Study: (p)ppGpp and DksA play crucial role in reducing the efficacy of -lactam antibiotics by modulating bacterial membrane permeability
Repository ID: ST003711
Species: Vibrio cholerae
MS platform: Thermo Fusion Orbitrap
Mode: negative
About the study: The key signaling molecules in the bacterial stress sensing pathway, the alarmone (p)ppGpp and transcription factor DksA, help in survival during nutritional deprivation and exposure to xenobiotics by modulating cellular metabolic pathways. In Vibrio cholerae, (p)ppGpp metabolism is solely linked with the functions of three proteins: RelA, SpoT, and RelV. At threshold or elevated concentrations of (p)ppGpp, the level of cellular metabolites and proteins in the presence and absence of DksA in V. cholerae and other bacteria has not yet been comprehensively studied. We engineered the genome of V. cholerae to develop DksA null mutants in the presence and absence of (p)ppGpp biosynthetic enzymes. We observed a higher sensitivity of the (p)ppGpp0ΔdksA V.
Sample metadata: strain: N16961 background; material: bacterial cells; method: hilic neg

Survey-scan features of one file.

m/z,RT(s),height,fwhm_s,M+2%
742.976,193,7.1e3,41,-
866.862,193,6.8e3,30,-
318.720,193,6.8e3,16,-
434.942,193,6.8e3,39,-
624.757,193,6.1e3,16,-
290.840,193,5.4e3,23,-
792.928,193,5.3e3,34,-
830.885,193,4.6e3,11,-
248.044,193,4.6e3,27,-
479.932,193,4.6e3,11,-
490.869,195,4.7e4,37,42
452.913,195,3.6e4,41,-
450.915,195,3.2e4,37,-
258.764,195,2.3e4,20,-
564.801,195,2.1e4,28,-
454.910,195,1.4e4,43,-
334.694,195,1.4e4,21,-
868.860,195,1.3e4,35,-
548.827,195,1.2e4,21,-
640.731,195,1.0e4,20,-
622.760,195,8.7e3,20,-
242.790,195,8.6e3,18,-
316.723,195,8.6e3,21,-
574.830,195,6.5e3,21,-
676.708,195,6.3e3,20,-
517.888,195,6.1e3,9,-
268.793,195,5.7e3,11,-
494.864,195,5.6e3,20,-
121.944,195,5.5e3,19,-
482.926,195,5.0e3,18,-
598.874,195,5.0e3,20,-
240.793,195,4.7e3,21,-
572.833,195,4.6e3,14,-
335.061,196,3.1e4,46,-
332.697,196,1.8e4,20,-
472.897,196,1.3e4,43,-
796.905,196,1.2e4,41,-
674.711,196,8.7e3,16,-
336.692,196,7.7e3,18,-
600.778,196,7.5e3,21,-
636.737,196,7.1e3,20,-
550.825,196,6.1e3,23,-
568.796,196,5.0e3,16,-
160.844,196,4.8e3,57,-
408.627,196,4.8e3,11,-
218.103,198,3.6e4,9,-
566.798,198,1.5e4,25,-
260.762,198,1.4e4,20,-
522.945,198,1.3e4,37,-
638.734,198,1.1e4,20,-
276.825,198,6.8e3,20,-
528.843,198,6.5e3,27,-
350.080,198,6.4e3,39,-
698.690,198,6.2e3,14,-
361.009,198,6.1e3,46,-
602.775,198,6.1e3,14,-
419.023,198,4.8e3,37,-
424.968,200,3.6e4,44,-
474.894,200,1.5e4,32,-
508.929,200,1.1e4,27,-
731.005,200,1.0e4,35,-
377.986,200,7.0e3,51,-
524.848,200,6.3e3,30,-
778.934,200,6.1e3,32,-
515.890,200,6.0e3,46,-
716.661,200,5.5e3,11,-
488.871,202,3.8e4,30,-
758.949,202,2.1e4,39,45
400.962,202,1.8e4,43,-
418.933,202,1.6e4,39,-
440.981,202,1.2e4,46,-
512.916,202,9.7e3,25,-
832.883,202,9.2e3,21,-
870.858,202,8.8e3,32,-
546.830,202,8.2e3,23,-
721.978,202,8.2e3,30,-
745.020,202,7.0e3,28,-
712.667,202,6.7e3,14,-
436.939,202,6.4e3,48,-
588.846,202,5.4e3,21,-
112.023,202,4.7e3,28,-
438.983,204,2.8e4,46,-
722.973,204,2.3e4,43,-
498.900,204,1.3e4,28,-
500.898,204,1.3e4,27,-
397.080,204,8.3e3,48,-
380.889,204,7.7e3,71,-
352.051,204,7.3e3,41,-
524.942,204,6.7e3,34,-
733.002,204,6.6e3,25,-
453.916,204,5.7e3,25,-
834.880,204,5.5e3,23,-
429.912,204,5.4e3,11,-
906.815,204,5.2e3,20,-
286.854,204,5.0e3,18,-
434.996,205,1.9e4,37,-
433.038,205,9.0e3,41,-
514.913,205,7.5e3,41,-
417.939,205,7.4e3,43,-
451.010,205,7.1e3,43,-
326.036,205,6.4e3,43,-
546.989,205,6.0e3,39,-
510.926,205,5.9e3,21,-
953.099,205,5.9e3,28,-
606.906,205,5.7e3,18,-
281.036,207,4.6e4,7,-
720.976,207,2.6e4,46,-
152.996,207,2.2e4,9,-
248.973,207,1.4e4,71,-
705.002,207,1.2e4,43,-
347.000,207,8.9e3,46,-
633.066,207,7.1e3,41,-
352.090,207,6.7e3,23,-
379.983,207,6.6e3,48,-
285.271,207,5.9e3,16,-
357.214,207,5.9e3,9,-
596.877,207,5.1e3,21,-
449.012,209,3.6e4,44,-
352.038,209,2.4e4,46,-
267.127,209,1.9e4,23,-
648.046,209,1.3e4,43,-
532.974,209,9.2e3,35,-
111.009,209,6.8e3,44,-
399.077,209,5.1e3,28,-
325.032,211,4.9e4,48,-
363.120,211,1.2e4,46,-
345.001,211,9.0e3,44,-
127.040,211,5.0e3,12,-
133.015,212,2.5e4,9,-
631.069,212,2.3e4,46,-
657.072,212,1.8e4,43,-
706.999,212,9.4e3,43,-
348.998,212,7.7e3,48,-
649.058,212,7.7e3,28,-
724.971,212,7.5e3,41,-
222.063,212,6.5e3,30,-
267.119,212,5.8e3,14,-
304.048,214,2.2e4,44,-
178.037,214,1.0e4,35,-
492.056,214,8.8e3,20,-
306.045,214,7.9e3,43,-
879.145,214,7.7e3,14,-
450.016,214,5.4e3,34,-
117.056,214,4.9e3,16,-
456.079,216,1.6e4,18,-
270.081,216,1.5e4,23,-
267.033,216,1.5e4,20,-
267.115,216,1.4e4,23,-
671.088,216,1.3e4,28,-
353.033,216,1.3e4,46,-
565.988,216,1.2e4,20,-
187.098,216,1.1e4,18,-
601.965,216,6.5e3,20,-
803.235,218,1.5e4,20,-
267.026,218,8.2e3,16,-
819.161,218,8.0e3,11,-
834.069,218,7.5e3,12,-
540.040,218,6.5e3,12,-
551.080,219,3.2e4,18,-
200.056,219,2.7e4,30,-
267.022,219,1.8e4,23,-
781.205,219,1.6e4,12,-
282.085,219,5.3e3,25,-
266.818,219,5.1e3,18,-
418.123,221,1.3e4,16,-
267.124,221,1.3e4,20,-
567.985,221,1.0e4,21,-
530.012,221,9.2e3,18,-
627.010,221,8.1e3,14,-
530.030,221,6.6e3,14,-
587.057,223,2.4e4,20,44
625.013,223,1.6e4,20,-
603.963,223,7.2e3,16,-
142.062,223,5.0e3,21,-
231.135,225,3.9e4,12,-
660.990,225,1.7e4,20,-
662.987,225,1.4e4,21,-
698.945,225,9.1e3,14,-
528.032,225,8.1e3,20,-
700.943,225,7.2e3,18,-
609.039,225,5.9e3,9,-
159.066,225,5.7e3,27,-
641.918,225,5.0e3,18,-
124.040,225,4.9e3,69,-
248.019,228,1.5e4,28,-
218.030,228,5.8e3,16,-
85.004,228,5.1e3,107,-
491.094,230,3.4e4,34,-
223.975,230,3.1e4,19,-
333.884,230,2.4e4,18,-
296.100,230,2.3e4,41,-
151.039,230,1.3e4,30,-
307.936,230,1.2e4,16,-
346.928,230,8.1e3,58,-
281.933,230,8.1e3,19,-
476.870,230,7.6e3,32,-
245.091,230,6.0e3,32,-
331.981,230,5.5e3,9,-
180.016,230,5.4e3,28,-
321.904,230,5.1e3,11,-
110.025,230,4.6e3,19,-
186.019,232,4.6e4,16,-
335.881,232,2.4e4,19,-
234.004,232,2.2e4,25,-
225.972,232,1.1e4,19,-
470.025,232,1.0e4,12,-
208.001,232,9.7e3,14,-
545.955,232,9.6e3,14,-
261.949,232,8.0e3,16,-
117.056,232,5.4e3,7,-
297.907,234,3.0e4,16,-
299.905,234,1.9e4,18,-
188.016,234,1.6e4,18,-
319.907,234,1.4e4,16,-
337.878,234,1.1e4,21,-
208.048,234,7.3e3,19,-
317.965,234,7.0e3,19,-
108.021,234,6.8e3,19,-
322.971,234,6.0e3,34,-
340.022,234,5.9e3,23,-
93.034,234,5.6e3,50,-
133.015,235,4.3e4,28,-
317.910,235,1.4e4,18,-
259.952,235,1.3e4,18,-
304.999,235,1.2e4,35,-
543.958,235,1.0e4,14,-
336.159,235,8.6e3,11,-
243.978,235,7.4e3,12,-
434.049,235,6.8e3,16,-
120.929,235,6.3e3,48,-
211.001,235,5.6e3,7,-
510.943,235,5.3e3,14,-
386.963,235,4.7e3,14,-
329.005,237,3.7e4,35,-
302.066,237,1.9e4,19,-
181.048,237,1.3e4,19,-
402.937,237,1.2e4,30,-
185.155,237,8.8e3,162,-
587.009,237,8.2e3,27,-
493.860,237,7.8e3,30,-
412.966,237,6.3e3,28,-
440.998,237,5.3e3,11,-
293.003,237,5.1e3,9,-
309.934,237,5.1e3,14,-
274.093,237,4.6e3,14,-
470.836,239,2.4e4,34,-
678.912,239,1.4e4,30,-
426.982,239,1.1e4,34,-
569.790,239,6.6e3,23,-
182.032,239,6.2e3,21,-
108.021,239,5.9e3,43,-
468.247,239,4.9e3,50,-
396.903,241,1.6e4,34,-
752.845,241,1.0e4,28,-
313.031,241,1.0e4,32,-
404.935,241,6.5e3,30,-
662.939,241,6.3e3,11,-
331.163,241,5.8e3,16,-
680.910,241,4.7e3,9,-
112.985,243,2.4e4,165,-
526.797,243,2.0e4,30,-
452.864,243,1.8e4,34,-
327.046,243,1.2e4,37,-
419.928,243,1.1e4,32,-
276.825,243,9.8e3,44,-
180.053,243,8.4e3,30,-
750.848,243,8.2e3,27,-
546.766,243,7.6e3,30,-
495.857,243,7.3e3,27,-
145.950,243,6.7e3,41,-
598.732,243,6.4e3,27,-
660.941,243,6.2e3,27,-
254.968,243,5.4e3,55,-
418.950,243,5.1e3,28,-
828.775,243,5.1e3,12,-
393.278,243,4.7e3,21,-
466.841,244,4.7e4,32,-
343.020,244,4.2e4,39,-
296.074,244,3.6e4,34,-
542.771,244,3.5e4,32,-
344.969,244,2.7e4,27,-
602.983,244,2.6e4,30,47
676.915,244,1.7e4,28,-
378.932,244,1.4e4,34,-
690.636,244,1.3e4,28,-
614.706,244,1.3e4,32,-
416.953,244,1.2e4,30,-
329.153,244,1.0e4,55,-
524.800,244,1.0e4,32,-
694.631,244,1.0e4,28,-
620.698,244,9.7e3,30,-
676.659,244,8.9e3,30,-
478.867,244,8.9e3,32,-
231.028,244,8.4e3,44,-
288.084,244,8.0e3,32,-
454.862,244,7.4e3,27,-
421.925,244,5.6e3,21,-
298.156,244,5.6e3,41,-
112.023,244,5.4e3,41,-
752.590,244,5.3e3,21,-
754.842,244,5.3e3,25,-
900.711,244,5.3e3,12,-
472.833,244,5.2e3,27,-
219.175,244,4.7e3,18,-
303.002,246,3.6e4,35,-
544.768,246,2.6e4,30,-
118.918,246,2.4e4,110,-
540.774,246,2.3e4,32,-
294.179,246,9.8e3,165,-
490.885,246,8.5e3,23,-
171.006,246,8.2e3,30,-
104.954,246,7.4e3,115,-
826.778,246,7.4e3,25,-
824.525,246,6.5e3,16,-
604.724,246,6.5e3,23,-
330.021,246,6.1e3,25,-
492.883,246,5.6e3,34,-
567.793,246,5.4e3,30,-
898.457,246,5.3e3,25,-
584.756,246,5.0e3,16,-
826.522,246,4.9e3,12,-
178.044,246,4.8e3,27,-
167.837,246,4.7e3,16,-
185.022,248,3.9e4,11,-
345.995,248,2.5e4,35,-
376.935,248,2.0e4,34,-
692.634,248,1.3e4,30,-
162.940,248,1.1e4,44,-
115.921,248,1.0e4,78,-
602.727,248,9.6e3,34,-
674.662,248,9.2e3,28,-
764.569,248,9.1e3,27,-
513.076,248,7.8e3,28,-
116.080,248,7.7e3,142,-
125.035,248,7.6e3,80,-
244.996,248,6.5e3,32,-
736.871,248,6.5e3,21,-
688.639,248,6.1e3,30,-
244.083,250,2.5e4,51,-
616.704,250,2.4e4,30,-
618.701,250,1.7e4,30,-
450.867,250,1.7e4,34,-
146.966,250,1.5e4,48,-
135.031,250,9.4e3,16,-
500.914,250,9.0e3,28,-
748.595,250,8.9e3,21,-
766.566,250,8.3e3,28,-
768.563,250,7.8e3,27,-
479.129,250,7.5e3,27,-
190.037,250,6.9e3,39,-
314.885,250,6.6e3,44,-
376.799,250,5.8e3,34,-
916.429,250,5.5e3,12,-
411.008,250,5.0e3,21,-
233.078,251,4.6e4,35,-
143.046,251,1.6e4,35,-
600.730,251,1.3e4,32,-
528.794,251,1.2e4,30,-
136.893,251,5.7e3,46,-
146.046,253,4.2e4,11,-
151.061,253,1.4e4,34,-
466.133,253,8.9e3,11,-
359.125,253,8.7e3,11,-
352.755,253,6.8e3,16,-
398.131,253,6.0e3,39,-
750.592,253,5.9e3,27,-
842.496,253,4.9e3,12,-
240.952,253,4.8e3,32,-
120.928,255,2.4e4,57,-
300.869,255,1.2e4,48,-
302.100,255,9.8e3,14,-
310.898,255,6.5e3,57,-
314.731,255,6.0e3,37,-
200.174,255,5.1e3,43,-
102.064,255,4.7e3,21,-
268.793,257,1.3e4,46,-
408.947,257,5.8e3,96,-
99.045,257,5.8e3,55,-
226.937,257,5.2e3,34,-
384.831,257,5.2e3,37,-
364.773,257,4.6e3,34,-
406.630,258,2.3e4,28,-
280.052,258,1.1e4,32,-
121.944,258,1.0e4,50,-
282.809,258,8.6e3,21,-
122.033,258,7.7e3,188,-
302.867,258,7.6e3,41,-
230.067,258,7.3e3,34,-
95.025,258,6.7e3,160,-
544.513,258,6.6e3,18,-
662.477,258,5.7e3,23,-
127.076,258,5.1e3,19,-
124.001,258,5.0e3,14,-
298.932,258,5.0e3,12,-
84.009,258,5.0e3,21,-
143.915,258,4.7e3,11,-
278.055,260,3.8e4,34,-
390.655,260,1.3e4,25,-
706.355,260,1.2e4,25,-
688.384,260,1.1e4,23,-
